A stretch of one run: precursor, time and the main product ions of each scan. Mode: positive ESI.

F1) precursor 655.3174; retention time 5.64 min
strong (>30%): 369.1842 543.1930 599.2560 655.3188
medium (5-30%): 181.0267 283.1104 313.1212 487.1297
weak (<5%): 175.0162 227.0480 231.0789 239.0482 257.0582 331.1317 339.1730 387.1947

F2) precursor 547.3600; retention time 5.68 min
strong (>30%): 529.3372 538.2160
medium (5-30%): 475.4399 487.2340 530.3990 538.9219
weak (<5%): 177.2227 211.1740 269.2259 293.0779 311.0919 327.2816 341.0259 345.1371 375.0959 391.3839 403.0581 409.3682 417.3850 431.1723 457.3412 459.3413 474.7461 481.2008 483.4277 484.3137 488.3576 489.2404 491.3015 501.4915 503.3736 511.4758 515.6111 517.1635 528.4269 536.8396

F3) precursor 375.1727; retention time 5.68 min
strong (>30%): 263.0477 319.1105 375.1737

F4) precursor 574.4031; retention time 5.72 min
strong (>30%): 556.4375 557.3966
medium (5-30%): 488.2331 497.4426 514.3211 539.4193 555.5538
weak (<5%): 273.2594 273.8968 283.2675 352.6511 353.3491 416.2980 437.3215 451.5339 471.3536 476.2425 477.8922 486.3202 487.3542 500.3180 511.3818 515.1585 516.0098 517.1838 521.2288 524.7104 526.8018 529.3366 530.2883 531.2635 532.9946 537.8983 538.7452 565.3455 566.1993

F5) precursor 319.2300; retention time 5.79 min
strong (>30%): 233.1259 263.0334 301.1716
medium (5-30%): 259.1462 273.1790
weak (<5%): 155.1136 213.1233 215.1671 231.1773 245.1400 261.1804 283.1629 291.2317 302.1525

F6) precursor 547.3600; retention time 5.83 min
strong (>30%): 538.2100
medium (5-30%): 475.0654 487.2009 529.2567 530.3245 538.8872
weak (<5%): 417.1465 475.9048 488.3753 503.1521 511.2869

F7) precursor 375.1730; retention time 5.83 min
strong (>30%): 263.0479 319.1107 375.1740

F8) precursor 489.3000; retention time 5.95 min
strong (>30%): 432.2472 433.2218 471.3058 472.3203
medium (5-30%): 376.1495 377.1659 431.3421
weak (<5%): 360.3037 375.1176

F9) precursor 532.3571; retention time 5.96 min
strong (>30%): 487.2467 515.3414
medium (5-30%): 431.2336
weak (<5%): 375.1592 403.1892 487.9962 515.9940

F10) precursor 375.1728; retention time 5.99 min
strong (>30%): 263.0476 319.1103 375.1735

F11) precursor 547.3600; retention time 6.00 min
strong (>30%): 487.3279 488.3272 529.5455 530.4438 538.4185
medium (5-30%): 373.3111 415.2290 459.2256 474.7456 486.2446 489.2803 528.7944
weak (<5%): 357.3625 403.2739 473.3224 475.5724 491.0937 509.3820 511.0816 512.3682 539.4860

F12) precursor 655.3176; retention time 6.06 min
strong (>30%): 369.1842 543.1931 599.2560 655.3190
medium (5-30%): 181.0267 283.1104 313.1212 487.1297
weak (<5%): 175.0162 227.0477 231.0789 257.0584 331.1313 339.1731 387.1938

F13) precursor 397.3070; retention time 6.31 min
strong (>30%): 379.2573 397.3037
medium (5-30%): 209.0844 239.0219 267.1577 269.1529 271.2312 283.2263 309.3691 337.2129 339.1207 351.3416 355.2776 361.1895
weak (<5%): 109.0796 207.1508 222.9793 225.1237 241.0320 255.2497 263.2510 265.2552 293.0732 295.2131 299.3234 319.1361 325.3636 333.3782 335.1364 336.3634 338.2187 341.2070 353.3106 365.2638 369.4309 380.2684

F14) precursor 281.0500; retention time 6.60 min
strong (>30%): 263.2004 264.2636
medium (5-30%): 123.0980 135.0906 169.1926 181.2198 193.1484 203.2087 206.1168 207.1082 221.2368 223.1194 235.2009 239.1662 245.1714 246.2010 253.2146
weak (<5%): 95.1224 125.0706 137.1689 139.1425 143.1117 151.1943 153.1869 157.0460 161.1857 167.0650 179.1642 182.2295 183.2079 197.0663 209.1921 211.2127 219.2421 224.2178 267.0941

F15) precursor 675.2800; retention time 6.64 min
strong (>30%): 563.1570 619.2198
medium (5-30%): 200.9899 333.0846 389.1476 507.0939 562.1625 618.2258 675.2838
weak (<5%): 198.9929 239.0483 277.0214 331.0872 332.0903 351.0963 387.1502 388.1543 451.0318 505.0968 506.0999 561.1602 617.2215

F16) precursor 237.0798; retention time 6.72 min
strong (>30%): 219.1269 237.0779
medium (5-30%): 104.1151 123.1520 153.1372 163.1795 177.2216 179.1351 191.0478 195.1261 201.1597 209.2212 220.2109
weak (<5%): 97.1146 111.0334 121.1552 135.1247 137.1156 149.1096 151.1089 152.1434 159.1099 167.0470 171.1423 173.1399 175.1523 176.1033 181.1952 193.1390 205.0663

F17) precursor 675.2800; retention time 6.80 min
strong (>30%): 563.1570 619.2200
medium (5-30%): 200.9900 333.0848 389.1479 507.0937 562.1626 618.2258 675.2842
weak (<5%): 198.9929 239.0476 277.0211 331.0878 332.0908 351.0956 387.1506 388.1542 451.0305 505.0963 506.1003 561.1599 617.2197

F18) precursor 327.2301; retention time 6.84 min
strong (>30%): 267.1898 309.1628
medium (5-30%): 123.1062 133.0266 137.1197 139.1569 165.1951 177.0731 181.1322 195.1727 197.1143 211.2609 217.1850 221.1730 235.2530 239.1176 247.2135 250.9896 253.2560 263.1686 265.0026 268.2816 269.2187 271.2186 281.3083 283.1303 284.1351 285.1385 291.2892 295.2139 299.3263 310.1594
weak (<5%): 225.1489

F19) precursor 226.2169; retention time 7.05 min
strong (>30%): 100.1276 141.1172 166.1391 167.2027 208.1571
medium (5-30%): 110.0649 115.0745 136.1120 191.1947
weak (<5%): 125.1012 142.1559 152.1879 180.2298 206.9746 223.0852

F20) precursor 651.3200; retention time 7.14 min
strong (>30%): 219.1751 595.2608
medium (5-30%): 163.1125 539.1984 651.3226
weak (<5%): 184.0741 377.0930 433.1552 593.3394

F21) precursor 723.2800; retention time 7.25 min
strong (>30%): 667.2377
medium (5-30%): 367.0465 423.0861 437.1353 705.4734
weak (<5%): 245.0959 311.0143 611.1423 663.4816 667.8548 706.5109

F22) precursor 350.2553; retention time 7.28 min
strong (>30%): 171.0980 218.1205
medium (5-30%): 143.0579 144.0702 332.2191 333.1734
weak (<5%): 115.1360 159.0602 189.1271 292.1750 309.2289 315.1547

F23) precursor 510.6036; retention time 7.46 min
strong (>30%): 163.1174 164.1235 191.0903 192.0963 193.1024 210.1293
medium (5-30%): 133.0845 162.1111
weak (<5%): 134.0908 136.1062 149.0793 150.0858 173.0793 190.0840 191.1121 192.1177 194.1062 209.1231 211.1337 492.5972 510.6043

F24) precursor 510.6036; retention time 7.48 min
strong (>30%): 192.0707 210.1005 464.5546 492.5589
medium (5-30%): 163.1062 191.0839 193.0555 209.1501 211.0797 493.2925
weak (<5%): 133.1429 134.1473 149.1210 150.1080 151.1274 162.0888 164.0732 190.0809 450.0672 490.7914

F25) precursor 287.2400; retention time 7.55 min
strong (>30%): 259.2874 269.2185
medium (5-30%): 163.1396 213.1663 215.1902 227.1978 229.2106 231.1953 243.2235
weak (<5%): 109.1132 119.1319 121.1640 123.1484 127.1207 135.1405 137.1727 147.1285 149.1424 153.1831 159.1187 161.1215 173.2244 177.2274 185.2310 187.1910 199.1538 201.1854 203.1802 217.1446 241.2849 245.2051

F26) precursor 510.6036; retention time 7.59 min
strong (>30%): 163.1175 164.1237 191.0904 192.0965 193.1025 210.1295
medium (5-30%): 133.0845 162.1113
weak (<5%): 134.0909 136.1064 149.0797 150.0859 165.1278 173.0798 190.0839 191.1123 192.1178 192.1229 209.1232 211.1339 510.6044

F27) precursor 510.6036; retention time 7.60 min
strong (>30%): 192.1073 210.0839 492.5598
medium (5-30%): 163.0880 191.0724 193.0845 211.0800 493.3176
weak (<5%): 133.0651 134.0526 149.1228 150.0857 162.0959 164.1066 184.0764 190.0662 209.1456 390.4725 412.3411 462.5507 490.5630

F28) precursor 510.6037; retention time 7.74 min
strong (>30%): 163.1175 164.1237 191.0905 192.0965 193.1024 210.1295
medium (5-30%): 133.0846 162.1113
weak (<5%): 134.0909 136.1066 149.0796 150.0859 173.0797 190.0842 191.1121 192.1172 192.1229 194.1064 209.1234 211.1340 510.6064

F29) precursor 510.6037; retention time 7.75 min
strong (>30%): 192.1355 210.1424 491.6799
medium (5-30%): 163.1401 191.1399 193.1376 209.2018 211.1094 463.6561
weak (<5%): 133.0972 134.1720 149.0899 150.0996 162.1736 164.1474 190.1436 462.6905 493.5104 510.6045

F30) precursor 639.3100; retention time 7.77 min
strong (>30%): 527.1880 583.2512
medium (5-30%): 394.0916 395.0930 526.1855 582.2487 639.3151
weak (<5%): 147.1175 337.0255 338.0286 339.0303 393.0879 470.1226 471.1241 525.1810 581.2501

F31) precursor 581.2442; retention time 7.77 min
strong (>30%): 337.0257 393.0887 525.1826 581.2462
medium (5-30%): 147.1177 239.0480 394.0919 469.1199 526.1860
weak (<5%): 189.1648 283.1109 295.1110 338.0290 413.0562 470.1234

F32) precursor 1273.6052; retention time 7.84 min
strong (>30%): 525.1821 581.2452
medium (5-30%): 337.0246 393.0886 637.3059
weak (<5%): 100.8943 138.0929 321.6884 469.1238 511.0976 743.0985 1019.9696 1249.0077

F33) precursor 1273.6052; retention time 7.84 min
strong (>30%): 581.2424 637.2891
medium (5-30%): 525.1879
weak (<5%): 469.0872 638.0045

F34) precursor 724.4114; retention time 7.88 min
strong (>30%): 471.1274 637.4009 638.3914 647.4056 665.4608 668.2219 706.7360 707.4722
medium (5-30%): 149.1030 261.7228 308.2795 398.1061 399.1663 475.3630 482.6697 513.2097 527.3234 541.3440 551.3729 575.6530 594.7653 615.6016 621.7853 630.4859 633.2256 666.5614 667.2927 669.2402 675.4478 689.6409 692.4330 693.1918 695.1249 701.0952 709.3812 716.4000

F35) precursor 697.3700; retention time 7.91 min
strong (>30%): 637.3745 659.3998
medium (5-30%): 625.9660 638.3890 660.3916 688.3494 689.0320
weak (<5%): 573.3871 628.0021 641.3577 658.4374 661.2076 667.6424 676.6885 678.6956 679.7803

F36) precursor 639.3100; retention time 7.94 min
strong (>30%): 527.1878 583.2508
medium (5-30%): 394.0909 395.0926 526.1854 582.2482 639.3141
weak (<5%): 337.0251 338.0283 339.0309 393.0875 470.1230 471.1248 525.1816

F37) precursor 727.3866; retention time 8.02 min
strong (>30%): 369.1839 613.2713 669.3342
medium (5-30%): 313.1216 370.1883 557.2075 614.2756 670.3378
weak (<5%): 181.0266 199.9087 221.7702 234.8801 283.1082 339.1693 416.4739 469.1035 525.1677 558.2113 656.5477 727.3917

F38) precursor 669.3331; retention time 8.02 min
strong (>30%): 313.1219 369.1848 557.2095 613.2727 669.3363
medium (5-30%): 181.0271 245.0953 283.1111 370.1879 558.2131 614.2769
weak (<5%): 175.0166 189.0322 227.0483 231.0794 239.0481 241.0640 257.0589 284.1143 295.1112 297.1271 314.1255 327.1378 339.1742 353.1902 383.2005 501.1472 615.2819

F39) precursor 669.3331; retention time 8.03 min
strong (>30%): 613.5235
medium (5-30%): 369.6672 557.3998
weak (<5%): 369.0353 558.4196 612.7336

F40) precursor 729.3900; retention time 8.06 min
strong (>30%): 370.1864 614.2748 615.2778 670.3368 671.3394
medium (5-30%): 369.1836 371.1890 557.2109 558.2094 613.2698 669.3311
weak (<5%): 193.9196 265.2939 300.9842 313.1183 377.8064 400.4667 455.1707 484.8924 491.8897

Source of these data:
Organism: Homo sapiens
Mass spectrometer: LTQ Velos ETD
Study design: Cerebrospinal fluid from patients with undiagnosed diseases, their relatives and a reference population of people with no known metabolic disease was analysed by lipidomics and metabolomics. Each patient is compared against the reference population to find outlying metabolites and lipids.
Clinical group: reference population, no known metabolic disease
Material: cerebrospinal fluid
Method: LC-MS/MS lipidomics, positive mode
Study: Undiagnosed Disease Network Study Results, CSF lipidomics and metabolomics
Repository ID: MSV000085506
